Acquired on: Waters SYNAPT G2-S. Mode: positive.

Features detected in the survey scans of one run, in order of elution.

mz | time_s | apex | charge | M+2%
337.069 | 191 | 5.6e2 | - | -
263.027 | 192 | 5.1e2 | - | -
364.154 | 193 | 4.5e2 | - | -
448.082 | 194 | 4.6e2 | - | -
161.046 | 195 | 6.9e2 | - | -
324.159 | 195 | 5.3e2 | - | -
351.076 | 195 | 4.0e2 | - | -
293.019 | 195 | 3.8e2 | - | -
668.184 | 196 | 4.1e2 | - | -
161.036 | 196 | 5.8e2 | - | -
178.041 | 196 | 5.0e2 | - | -
874.673 | 197 | 4.3e2 | - | -
263.029 | 197 | 6.5e2 | - | -
350.082 | 197 | 5.7e2 | - | -
551.567 | 197 | 4.6e2 | - | -
138.938 | 198 | 5.3e2 | - | -
313.005 | 199 | 5.2e2 | - | -
263.036 | 199 | 4.6e2 | - | -
866.221 | 199 | 6.7e2 | - | -
429.074 | 199 | 4.0e2 | - | -
659.123 | 199 | 7.4e2 | - | -
251.047 | 200 | 7.4e2 | - | -
338.137 | 200 | 5.0e2 | - | -
117.993 | 200 | 3.9e2 | - | -
444.128 | 200 | 3.8e2 | - | -
237.041 | 201 | 5.6e2 | - | -
850.677 | 202 | 4.3e2 | - | -
338.061 | 203 | 4.0e2 | - | -
182.172 | 203 | 4.8e2 | - | -
659.126 | 203 | 4.6e2 | - | -
251.054 | 203 | 4.3e2 | - | -
427.036 | 203 | 4.0e2 | - | -
131.040 | 204 | 4.6e2 | - | -
668.182 | 204 | 4.2e2 | - | -
142.024 | 204 | 4.1e2 | - | -
848.663 | 204 | 4.1e2 | - | -
411.067 | 204 | 6.5e2 | - | -
866.202 | 204 | 5.2e2 | - | -
876.693 | 204 | 3.9e2 | - | -
364.145 | 206 | 4.0e2 | - | -
466.267 | 206 | 3.8e2 | - | -
132.007 | 206 | 4.0e2 | - | -
237.042 | 207 | 5.1e2 | - | -
363.165 | 207 | 4.8e2 | - | -
444.122 | 208 | 5.1e2 | - | -
161.036 | 210 | 7.4e2 | - | -
263.028 | 210 | 6.0e2 | - | -
320.131 | 210 | 5.4e2 | - | -
233.060 | 211 | 5.6e2 | - | -
192.053 | 211 | 4.4e2 | - | -
132.004 | 212 | 6.8e2 | - | -
444.129 | 213 | 4.3e2 | - | -
902.706 | 213 | 4.4e2 | - | -
212.165 | 213 | 4.1e2 | - | -
317.052 | 213 | 5.4e2 | - | -
117.992 | 213 | 4.4e2 | - | -
429.071 | 213 | 4.4e2 | - | -
275.020 | 213 | 5.7e2 | - | -
206.117 | 213 | 5.5e2 | - | -
180.979 | 213 | 5.0e2 | - | -
338.060 | 213 | 4.8e2 | - | -
796.643 | 213 | 4.8e2 | - | -
849.672 | 213 | 4.3e2 | - | -
128.107 | 213 | 4.1e2 | - | -
848.667 | 214 | 4.5e2 | - | -
836.669 | 214 | 4.1e2 | - | -
170.112 | 214 | 4.4e2 | - | -
251.044 | 214 | 5.6e2 | - | -
132.006 | 214 | 7.6e2 | - | -
850.667 | 214 | 4.4e2 | - | -
263.039 | 215 | 4.3e2 | - | -
656.167 | 216 | 4.6e2 | - | -
107.007 | 216 | 4.7e2 | - | -
782.622 | 216 | 4.3e2 | - | -
867.217 | 216 | 4.2e2 | - | -
238.001 | 216 | 4.2e2 | - | -
822.651 | 216 | 6.4e2 | - | -
810.653 | 216 | 5.2e2 | 1 | -
133.001 | 216 | 4.3e2 | - | -
324.159 | 217 | 6.8e2 | - | -
238.995 | 217 | 5.1e2 | - | -
171.132 | 217 | 4.1e2 | - | -
430.244 | 217 | 7.4e2 | - | -
466.261 | 217 | 7.3e2 | - | -
364.148 | 217 | 6.3e2 | 1 | -
92.993 | 217 | 5.9e2 | - | -
691.514 | 217 | 5.4e2 | - | -
79.978 | 217 | 4.7e2 | - | -
293.019 | 217 | 6.4e2 | - | -
126.091 | 218 | 6.2e2 | - | -
192.056 | 218 | 6.1e2 | - | -
298.146 | 218 | 4.1e2 | - | -
281.122 | 218 | 5.2e2 | - | -
255.005 | 218 | 3.8e2 | - | -
88.069 | 218 | 6.3e2 | - | -
354.130 | 218 | 4.3e2 | - | -
808.639 | 218 | 4.1e2 | - | -
351.072 | 220 | 5.3e2 | - | -
136.001 | 220 | 6.2e2 | - | -
824.667 | 220 | 5.3e2 | - | -
132.006 | 222 | 7.5e2 | - | -
820.637 | 222 | 4.6e2 | - | -
836.666 | 222 | 4.3e2 | - | -
866.201 | 223 | 3.9e2 | - | -
668.184 | 224 | 4.7e2 | - | -
691.511 | 224 | 3.8e2 | - | -
338.062 | 224 | 4.6e2 | - | -
656.173 | 224 | 4.1e2 | - | -
443.130 | 226 | 6.1e2 | - | -
126.092 | 226 | 4.6e2 | - | -
412.063 | 226 | 4.2e2 | - | -
902.707 | 226 | 4.0e2 | - | -
322.143 | 227 | 6.0e2 | - | -
814.186 | 227 | 4.2e2 | - | -
133.052 | 227 | 5.9e2 | - | -
161.046 | 227 | 4.8e2 | - | -
338.057 | 227 | 4.0e2 | - | -
429.074 | 228 | 3.9e2 | - | -
656.165 | 228 | 4.6e2 | - | -
324.158 | 228 | 6.6e2 | - | -
691.516 | 230 | 5.0e2 | - | -
62.986 | 230 | 5.7e2 | - | -
666.500 | 230 | 5.5e2 | - | -
850.680 | 231 | 5.4e2 | - | -
655.176 | 231 | 4.9e2 | - | -
448.254 | 231 | 4.5e2 | - | -
551.564 | 231 | 6.3e2 | - | -
206.118 | 231 | 5.0e2 | - | -
836.667 | 231 | 4.8e2 | - | -
79.048 | 231 | 6.5e2 | - | -
691.509 | 231 | 5.7e2 | - | -
213.074 | 231 | 4.4e2 | - | -
127.010 | 231 | 4.3e2 | - | -
920.207 | 231 | 3.8e2 | - | -
173.046 | 231 | 3.8e2 | - | -
124.076 | 232 | 6.4e2 | - | -
796.641 | 232 | 6.2e2 | - | -
117.990 | 232 | 5.5e2 | - | -
136.995 | 232 | 5.5e2 | - | -
251.046 | 232 | 4.9e2 | - | -
144.034 | 232 | 4.8e2 | - | -
866.221 | 232 | 5.7e2 | - | -
275.018 | 232 | 4.9e2 | - | -
363.163 | 232 | 4.0e2 | - | -
666.505 | 233 | 5.0e2 | - | -
192.056 | 234 | 4.9e2 | - | -
332.128 | 234 | 4.1e2 | - | -
456.139 | 234 | 7.5e2 | - | -
822.654 | 234 | 6.6e2 | - | -
142.026 | 234 | 5.3e2 | - | -
273.118 | 236 | 5.0e2 | - | -
322.141 | 238 | 4.6e2 | - | -
692.518 | 238 | 3.9e2 | - | -
317.052 | 238 | 6.7e2 | - | -
220.971 | 238 | 3.8e2 | - | -
250.977 | 238 | 4.1e2 | - | -
876.693 | 240 | 4.1e2 | 1 | -
178.042 | 241 | 5.0e2 | - | -
259.082 | 241 | 4.0e2 | - | -
691.520 | 241 | 4.0e2 | - | -
161.037 | 242 | 7.7e2 | - | -
297.118 | 242 | 5.2e2 | - | -
354.131 | 242 | 3.8e2 | - | -
668.187 | 242 | 3.8e2 | - | -
111.016 | 242 | 4.7e2 | - | -
347.142 | 242 | 4.1e2 | - | -
157.946 | 242 | 4.0e2 | - | -
824.666 | 243 | 4.7e2 | - | -
796.632 | 243 | 3.9e2 | - | -
666.508 | 244 | 4.3e2 | - | -
120.001 | 244 | 7.7e2 | - | -
324.159 | 245 | 7.2e2 | - | -
876.686 | 245 | 4.8e2 | - | -
251.047 | 245 | 6.0e2 | - | -
810.653 | 245 | 5.6e2 | 1 | -
351.072 | 245 | 4.4e2 | - | -
275.018 | 245 | 4.4e2 | - | -
866.211 | 245 | 6.8e2 | - | -
691.512 | 245 | 5.3e2 | - | -
251.056 | 245 | 5.5e2 | - | -
244.094 | 245 | 4.6e2 | - | -
100.997 | 246 | 7.6e2 | - | -
324.156 | 246 | 3.9e2 | - | -
361.324 | 246 | 3.8e2 | - | -
173.046 | 246 | 5.9e2 | - | -
213.074 | 246 | 4.5e2 | - | -
309.064 | 246 | 3.8e2 | - | -
147.033 | 246 | 7.2e2 | - | -
443.122 | 246 | 5.3e2 | - | -
848.668 | 246 | 4.7e2 | - | -
246.053 | 246 | 4.3e2 | - | -
251.051 | 246 | 4.3e2 | - | -
430.250 | 248 | 5.3e2 | - | -
425.102 | 248 | 3.8e2 | - | -
363.268 | 248 | 4.8e2 | - | -
244.095 | 248 | 4.9e2 | - | -
656.166 | 248 | 4.2e2 | - | -
550.568 | 248 | 5.9e2 | - | -
265.023 | 248 | 4.1e2 | - | -
251.048 | 252 | 7.4e2 | - | -
